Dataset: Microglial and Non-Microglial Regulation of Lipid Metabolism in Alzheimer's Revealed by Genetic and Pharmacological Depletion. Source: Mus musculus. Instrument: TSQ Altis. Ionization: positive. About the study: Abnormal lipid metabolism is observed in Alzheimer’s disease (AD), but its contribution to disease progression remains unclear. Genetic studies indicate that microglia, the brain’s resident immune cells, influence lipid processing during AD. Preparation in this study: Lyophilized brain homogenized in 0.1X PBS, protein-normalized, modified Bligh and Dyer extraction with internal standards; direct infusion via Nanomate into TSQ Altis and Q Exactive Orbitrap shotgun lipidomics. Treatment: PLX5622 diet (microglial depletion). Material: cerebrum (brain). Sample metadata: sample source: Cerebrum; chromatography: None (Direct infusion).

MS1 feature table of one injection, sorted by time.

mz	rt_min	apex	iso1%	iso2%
961.4	6.89	2.4e5	-	-
660.0	6.89	2.1e5	-	-
634.7	6.89	1.8e5	-	-
967.0	6.89	1.7e5	-	-
917.7	6.91	2.6e5	-	-
667.2	6.91	2.4e5	-	-
644.9	6.91	2.3e5	-	-
979.3	6.91	2.0e5	-	-
686.8	6.91	1.9e5	-	-
618.1	6.91	1.9e5	-	-
658.0	6.91	1.8e5	-	-
929.9	6.92	2.5e5	-	-
981.2	6.92	2.3e5	-	-
967.9	6.92	2.2e5	-	-
656.4	6.92	2.0e5	-	-
986.4	6.93	2.6e5	-	-
924.7	6.93	2.6e5	-	-
906.9	6.93	2.6e5	-	-
930.6	6.93	2.6e5	-	-
956.9	6.93	2.6e5	-	-
882.1	6.93	2.5e5	-	-
890.1	6.93	2.5e5	-	-
952.8	6.93	2.3e5	-	-
959.2	6.93	2.2e5	-	-
938.1	6.93	2.0e5	-	-
620.7	6.93	1.9e5	-	-
650.1	6.93	1.8e5	-	-
904.0	6.95	2.6e5	-	-
947.5	6.95	2.4e5	-	-
639.0	6.95	2.2e5	-	-
659.2	6.95	2.2e5	-	-
641.4	6.95	1.8e5	-	-
643.8	6.95	1.6e5	-	-
610.2	6.95	1.3e5	-	-
917.4	6.96	2.5e5	-	-
991.9	6.96	2.4e5	-	-
990.4	6.96	2.3e5	-	-
619.6	6.96	2.2e5	-	-
983.4	6.96	2.1e5	-	-
885.9	6.96	2.0e5	-	-
919.6	6.97	2.7e5	-	-
715.7	6.97	2.6e5	-	-
926.7	6.97	2.5e5	-	-
956.0	6.97	2.4e5	-	-
612.9	6.97	2.3e5	-	-
910.9	6.97	2.2e5	-	-
934.9	6.97	2.1e5	-	-
612.2	6.97	1.7e5	-	-
614.1	6.97	1.6e5	-	-
608.8	6.97	1.6e5	-	-
637.9	6.97	1.4e5	-	-
685.6	6.99	2.2e5	-	-
644.4	6.99	1.9e5	-	-
984.3	7.00	2.7e5	83	-
951.2	7.00	2.5e5	-	-
957.6	7.00	2.5e5	91	-
928.0	7.00	2.4e5	-	-
921.0	7.00	2.4e5	-	-
981.7	7.00	2.2e5	-	-
639.9	7.00	1.8e5	-	-
853.2	9.02	2.6e5	-	-
976.7	9.02	2.5e5	-	-
658.3	9.02	2.3e5	-	-
961.3	9.02	2.1e5	-	-
949.6	9.02	2.1e5	-	-
743.3	9.02	2.0e5	-	-
934.3	9.02	1.9e5	-	-
607.2	9.02	1.8e5	-	-
605.1	9.04	2.3e5	-	-
927.1	9.04	2.2e5	-	-
945.2	9.04	1.9e5	-	-
980.0	9.07	2.2e5	-	-
571.4	9.07	2.1e5	-	-
988.5	9.07	1.9e5	-	-
883.2	9.07	1.9e5	-	-
466.3	9.07	1.8e5	-	-
626.6	9.07	1.7e5	-	-
611.3	9.09	2.4e5	-	-
609.6	9.09	2.2e5	-	-
597.4	9.09	1.8e5	-	-
905.6	9.11	2.5e5	-	-
889.9	9.11	2.3e5	-	-
598.2	9.11	2.2e5	-	-
471.9	9.11	1.9e5	-	-
398.2	9.11	1.8e5	-	-
667.8	9.11	1.7e5	-	-
589.5	9.13	2.2e5	-	-
729.0	9.13	2.2e5	-	-
997.0	9.13	2.0e5	-	-
561.4	9.13	1.6e5	-	-
478.3	9.13	1.6e5	-	-
947.0	9.15	2.6e5	-	-
546.3	9.15	2.2e5	-	-
499.3	9.15	1.9e5	-	-
642.4	9.17	1.9e5	-	-
933.6	9.20	2.6e5	-	-
958.3	9.20	2.5e5	-	-
964.9	9.20	2.5e5	-	-
975.6	9.20	2.5e5	-	-
939.0	9.20	2.4e5	87	-
